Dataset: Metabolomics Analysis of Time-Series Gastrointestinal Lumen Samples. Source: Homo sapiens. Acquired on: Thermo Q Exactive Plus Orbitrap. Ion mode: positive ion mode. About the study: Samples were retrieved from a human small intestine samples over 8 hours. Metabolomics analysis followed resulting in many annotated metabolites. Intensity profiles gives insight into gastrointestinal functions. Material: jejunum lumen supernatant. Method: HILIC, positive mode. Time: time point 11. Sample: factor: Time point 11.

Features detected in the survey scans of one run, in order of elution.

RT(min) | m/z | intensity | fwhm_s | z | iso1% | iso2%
9.17 | 361.2457 | 5.1e5 | 3 | - | - | -
9.17 | 291.0695 | 4.4e5 | 2 | - | - | -
9.17 | 214.1452 | 4.3e5 | 2 | - | - | -
9.18 | 459.2937 | 2.3e6 | 3 | 1 | 22 | -
9.18 | 326.1455 | 1.9e6 | 9 | 1 | 17 | -
9.18 | 588.2639 | 9.1e5 | 3 | 1 | 37 | -
9.18 | 286.1140 | 8.5e5 | 3 | - | - | -
9.18 | 640.4047 | 8.5e5 | 5 | 1 | 42 | -
9.18 | 317.2193 | 7.7e5 | 3 | - | - | -
9.18 | 292.0858 | 5.7e5 | 2 | - | - | -
9.19 | 72.0810 | 1.7e6 | 8 | - | - | -
9.19 | 267.1017 | 8.9e5 | 3 | - | - | -
9.19 | 434.2258 | 7.4e5 | 3 | - | - | -
9.19 | 214.0300 | 4.4e5 | 4 | - | - | -
9.19 | 529.2631 | 3.0e6 | 3 | 1 | 26 | 6
9.19 | 707.2233 | 6.7e5 | 4 | 1 | 25 | -
9.19 | 504.1938 | 5.0e5 | 2 | - | - | -
9.19 | 366.1504 | 4.9e5 | 3 | - | - | -
9.20 | 141.0007 | 2.5e6 | 54 | - | - | -
9.20 | 111.0919 | 1.8e6 | 2 | - | - | -
9.20 | 365.1565 | 1.0e6 | 8 | - | - | -
9.20 | 223.1447 | 9.7e5 | 4 | 1 | 11 | -
9.20 | 417.1991 | 8.3e5 | 3 | 1 | 17 | -
9.20 | 86.0966 | 8.1e5 | 4 | - | - | -
9.20 | 306.1602 | 7.4e5 | 3 | - | - | -
9.20 | 496.2349 | 6.7e5 | 4 | 2 | 42 | -
9.20 | 347.1570 | 5.3e5 | 3 | - | - | -
9.21 | 113.1078 | 2.4e6 | 2 | - | - | -
9.21 | 290.1355 | 2.2e6 | 3 | 1 | 12 | -
9.21 | 333.1412 | 1.4e6 | 3 | 1 | 12 | -
9.21 | 567.7455 | 1.2e6 | 4 | 2 | 57 | -
9.22 | 396.1625 | 5.7e5 | 3 | - | - | -
9.22 | 389.1678 | 4.8e5 | 3 | - | - | -
9.23 | 357.1778 | 7.2e5 | 6 | - | - | -
9.23 | 231.0984 | 2.4e6 | 5 | - | - | -
9.23 | 615.3478 | 9.8e5 | 3 | 1 | 30 | -
9.23 | 308.1774 | 9.2e5 | 3 | 2 | 38 | -
9.23 | 235.0933 | 6.3e5 | 3 | - | - | -
9.23 | 224.0595 | 4.4e5 | 4 | - | - | -
9.24 | 249.1088 | 3.2e6 | 3 | 1 | 11 | -
9.24 | 113.1076 | 2.7e6 | 12 | - | - | -
9.24 | 203.1397 | 2.3e6 | 3 | 1 | 13 | -
9.24 | 88.0760 | 2.3e6 | 4 | - | - | -
9.24 | 84.0446 | 1.1e6 | 3 | - | - | -
9.24 | 638.8217 | 9.3e5 | 3 | 2 | 65 | -
9.24 | 347.2299 | 9.0e5 | 3 | 1 | 18 | -
9.24 | 226.0804 | 8.5e5 | 3 | - | - | -
9.24 | 896.4462 | 8.4e5 | 3 | 2 | 111 | -
9.25 | 278.1541 | 3.0e6 | 3 | 1 | 10 | 4
9.25 | 394.1708 | 1.4e6 | 3 | 1 | 16 | -
9.25 | 862.4184 | 6.4e5 | 2 | 1 | 43 | -
9.25 | 391.1657 | 6.1e5 | 7 | - | - | -
9.25 | 355.1621 | 6.1e5 | 6 | - | - | -
9.25 | 354.1781 | 5.9e5 | 6 | 1 | 22 | -
9.25 | 547.1997 | 4.8e5 | 5 | - | - | -
9.25 | 353.1443 | 4.3e5 | 3 | - | - | -
9.26 | 571.3216 | 3.0e6 | 3 | 1 | 28 | 7
9.26 | 301.1515 | 2.9e6 | 4 | 1 | 13 | -
9.26 | 286.1644 | 1.7e6 | 3 | 2 | 27 | -
9.26 | 351.1595 | 7.6e5 | 5 | 1 | 18 | -
9.26 | 93.0452 | 7.0e5 | 6 | - | - | -
9.26 | 273.1565 | 5.3e5 | 5 | - | - | -
9.26 | 550.8080 | 5.0e5 | 3 | 2 | 81 | -
9.26 | 432.2827 | 4.8e5 | 2 | - | - | -
9.27 | 102.1280 | 1.4e6 | 14 | - | - | -
9.27 | 374.1666 | 1.2e6 | 3 | 1 | 13 | -
9.27 | 875.4359 | 4.5e5 | 2 | 2 | 77 | -
9.27 | 462.1940 | 1.1e6 | 3 | 2 | 59 | -
9.27 | 185.1290 | 8.1e5 | 3 | - | - | -
9.27 | 369.2510 | 5.8e5 | 4 | - | - | -
9.28 | 118.0654 | 2.1e6 | 6 | - | - | -
9.28 | 347.1572 | 1.2e6 | 3 | 1 | 19 | -
9.29 | 356.1938 | 7.2e5 | 4 | 1 | 20 | -
9.29 | 375.2245 | 5.8e5 | 3 | - | - | -
9.29 | 468.1768 | 5.6e5 | 3 | - | - | -
9.29 | 751.8196 | 5.2e5 | 3 | 2 | 75 | -
9.30 | 332.1463 | 1.5e6 | 3 | 1 | 14 | -
9.30 | 505.1897 | 1.4e6 | 2 | 1 | 21 | -
9.30 | 317.1465 | 1.1e6 | 5 | - | - | -
9.30 | 674.3015 | 8.4e5 | 3 | 1 | 30 | -
9.30 | 90.0358 | 6.5e5 | 3 | - | - | -
9.30 | 320.1461 | 4.3e5 | 3 | - | - | -
9.30 | 346.1730 | 2.7e6 | 3 | 1 | 15 | -
9.30 | 137.0639 | 2.0e6 | 1 | - | - | -
9.30 | 145.0499 | 1.8e6 | 2 | - | - | -
9.30 | 375.6973 | 9.8e5 | 4 | 2 | 43 | -
9.30 | 479.1810 | 9.6e5 | 3 | - | - | -
9.30 | 474.2935 | 8.3e5 | 3 | 1 | 23 | -
9.30 | 727.3279 | 7.0e5 | 3 | 1 | 43 | -
9.30 | 442.1932 | 7.0e5 | 6 | 1 | 21 | -
9.30 | 750.3875 | 5.9e5 | 4 | 1 | 56 | -
9.30 | 216.0975 | 5.2e5 | 2 | - | - | -
9.30 | 319.1409 | 4.6e5 | 3 | - | - | -
9.31 | 759.8851 | 1.7e6 | 4 | 2 | 86 | -
9.31 | 373.1730 | 1.2e6 | 6 | - | - | -
9.31 | 667.2425 | 6.0e5 | 2 | - | - | -
9.31 | 389.2404 | 5.2e5 | 3 | - | - | -
9.31 | 407.2331 | 4.7e5 | 4 | - | - | -
9.32 | 258.1098 | 6.0e5 | 4 | - | - | -
9.32 | 687.3352 | 5.1e5 | 3 | - | - | -
9.33 | 802.3441 | 3.0e6 | 3 | 2 | 89 | -
9.33 | 69.0337 | 2.0e6 | 3 | - | - | -
9.33 | 289.0926 | 1.7e6 | 3 | 1 | 11 | -
9.33 | 275.1358 | 9.7e5 | 3 | - | - | -
9.33 | 349.1726 | 9.1e5 | 3 | - | - | -
9.33 | 223.0754 | 8.9e5 | 3 | - | - | -
9.33 | 271.0820 | 7.8e5 | 3 | - | - | -
9.33 | 272.1249 | 7.6e5 | 6 | - | - | -
9.33 | 380.1674 | 5.6e5 | 6 | - | - | -
9.33 | 501.2314 | 4.9e5 | 2 | - | - | -
9.33 | 162.0765 | 4.3e5 | 3 | - | - | -
9.33 | 371.6911 | 2.7e6 | 3 | 1 | 15 | -
9.33 | 505.1774 | 2.1e6 | 3 | 1 | 22 | -
9.33 | 163.0605 | 1.5e6 | 4 | - | - | -
9.33 | 413.2154 | 1.3e6 | 3 | 1 | 22 | -
9.33 | 99.0443 | 1.3e6 | 3 | - | - | -
9.33 | 180.0871 | 1.3e6 | 3 | - | - | -
9.33 | 550.2359 | 1.1e6 | 4 | 1 | 24 | -
9.33 | 259.0932 | 1.0e6 | 3 | - | - | -
9.33 | 109.0287 | 1.0e6 | 3 | - | - | -
9.33 | 641.2343 | 9.2e5 | 4 | 1 | 30 | -
9.33 | 189.1353 | 9.0e5 | 3 | - | - | -
9.33 | 487.1669 | 8.1e5 | 2 | - | - | -
9.33 | 287.1247 | 7.9e5 | 2 | - | - | -
9.33 | 720.3693 | 7.8e5 | 5 | 1 | 39 | -
9.33 | 291.1195 | 7.4e5 | 8 | - | - | -
9.33 | 500.3091 | 6.5e5 | 5 | - | - | -
9.33 | 817.4224 | 5.9e5 | 4 | 2 | 96 | -
9.33 | 168.0659 | 5.8e5 | 3 | - | - | -
9.33 | 238.0386 | 5.0e5 | 4 | - | - | -
9.33 | 259.0821 | 4.7e5 | 3 | - | - | -
9.33 | 307.1030 | 4.7e5 | 3 | - | - | -
9.33 | 91.0584 | 4.3e5 | 7 | - | - | -
9.34 | 281.6592 | 2.8e6 | 4 | 2 | 30 | -
9.34 | 209.1291 | 2.1e6 | 4 | 1 | 12 | -
9.34 | 286.2133 | 1.6e6 | 3 | 1 | 14 | -
9.34 | 134.0451 | 1.5e6 | 7 | - | - | -
9.34 | 888.9412 | 1.4e6 | 3 | 2 | 87 | -
9.34 | 562.3110 | 1.4e6 | 3 | 1 | 26 | -
9.34 | 400.2565 | 8.0e5 | 4 | 1 | 20 | -
9.34 | 742.3748 | 6.2e5 | 3 | 1 | 42 | -
9.34 | 110.0715 | 5.3e5 | 6 | - | - | -
9.34 | 539.2953 | 4.3e5 | 3 | 1 | 43 | -
9.35 | 143.6103 | 9.2e5 | 3 | - | - | -
9.35 | 214.0306 | 4.9e5 | 6 | - | - | -
9.35 | 214.1450 | 4.8e5 | 6 | - | - | -
9.36 | 255.1347 | 2.7e6 | 5 | 1 | 14 | -
9.36 | 190.0827 | 1.3e6 | 3 | - | - | -
9.36 | 259.1296 | 1.0e6 | 2 | - | - | -
9.36 | 420.1638 | 9.8e5 | 3 | - | - | -
9.36 | 235.1196 | 7.3e5 | 8 | - | - | -
9.36 | 623.3165 | 5.7e5 | 3 | 1 | 42 | -
9.36 | 778.7164 | 5.6e5 | 3 | 3 | 134 | -
9.36 | 396.1624 | 4.6e5 | 2 | - | - | -
9.36 | 118.0654 | 2.2e6 | 3 | - | - | -
9.36 | 304.1624 | 9.5e5 | 3 | - | - | -
9.36 | 350.1834 | 9.2e5 | 6 | 1 | 19 | -
9.36 | 503.2786 | 8.8e5 | 4 | 2 | 35 | -
9.36 | 122.0967 | 8.7e5 | 26 | - | - | -
9.36 | 130.0866 | 7.5e5 | 4 | - | - | -
9.36 | 84.0810 | 6.5e5 | 4 | - | - | -
9.36 | 576.2640 | 5.1e5 | 2 | - | - | -
9.36 | 496.2778 | 4.7e5 | 3 | - | - | -
9.36 | 365.1676 | 4.6e5 | 2 | - | - | -
9.37 | 338.1832 | 2.1e6 | 3 | 1 | 19 | -
9.37 | 365.1064 | 9.9e5 | 2 | - | - | -
9.38 | 448.2050 | 2.8e6 | 3 | 1 | 16 | -
9.38 | 259.1409 | 1.4e6 | 4 | - | - | -
9.38 | 89.1075 | 1.2e6 | 1 | - | - | -
9.39 | 505.2266 | 2.3e6 | 3 | 1 | 24 | 6
9.39 | 118.0865 | 1.8e6 | 10 | - | - | -
9.39 | 602.3518 | 4.9e5 | 3 | - | - | -
9.40 | 254.1336 | 3.1e6 | 8 | - | - | -
9.40 | 225.1240 | 3.1e6 | 5 | 1 | 12 | -
9.40 | 235.0932 | 2.1e6 | 3 | 1 | 9 | -
9.40 | 398.2044 | 5.0e5 | 3 | - | - | -
9.40 | 185.1164 | 4.8e5 | 6 | - | - | -
9.40 | 553.2180 | 4.3e5 | 3 | - | - | -
9.40 | 89.1075 | 3.2e6 | 2 | - | - | -
9.40 | 429.2102 | 2.9e6 | 3 | 1 | 19 | -
9.40 | 417.1613 | 1.5e6 | 3 | 1 | 19 | -
9.40 | 462.2193 | 1.5e6 | 3 | 1 | 18 | -
9.40 | 255.1081 | 1.3e6 | 2 | - | - | -
9.40 | 437.1881 | 1.2e6 | 3 | 1 | 17 | -
9.40 | 658.3538 | 1.2e6 | 3 | 1 | 32 | -
9.40 | 329.6804 | 7.2e5 | 3 | 2 | 35 | -
9.40 | 428.1774 | 6.8e5 | 5 | 1 | 23 | -
9.40 | 347.1570 | 4.9e5 | 3 | - | - | -
9.40 | 505.2606 | 4.7e5 | 2 | 1 | 24 | -
9.41 | 163.0717 | 2.2e6 | 2 | - | - | -
9.41 | 620.2526 | 1.2e6 | 2 | - | - | -
9.41 | 400.2327 | 1.1e6 | 3 | 2 | 36 | -
9.41 | 422.1781 | 7.1e5 | 6 | - | - | -
9.41 | 473.2366 | 6.4e5 | 2 | 1 | 20 | -
9.41 | 650.2635 | 6.3e5 | 2 | - | - | -
9.41 | 785.7354 | 5.0e5 | 2 | 3 | 106 | -
9.41 | 369.2256 | 4.6e5 | 5 | - | - | -
9.41 | 308.1459 | 4.4e5 | 2 | - | - | -
9.42 | 403.2562 | 1.5e6 | 3 | 1 | 18 | -
9.42 | 310.1768 | 1.4e6 | 5 | 1 | 14 | -
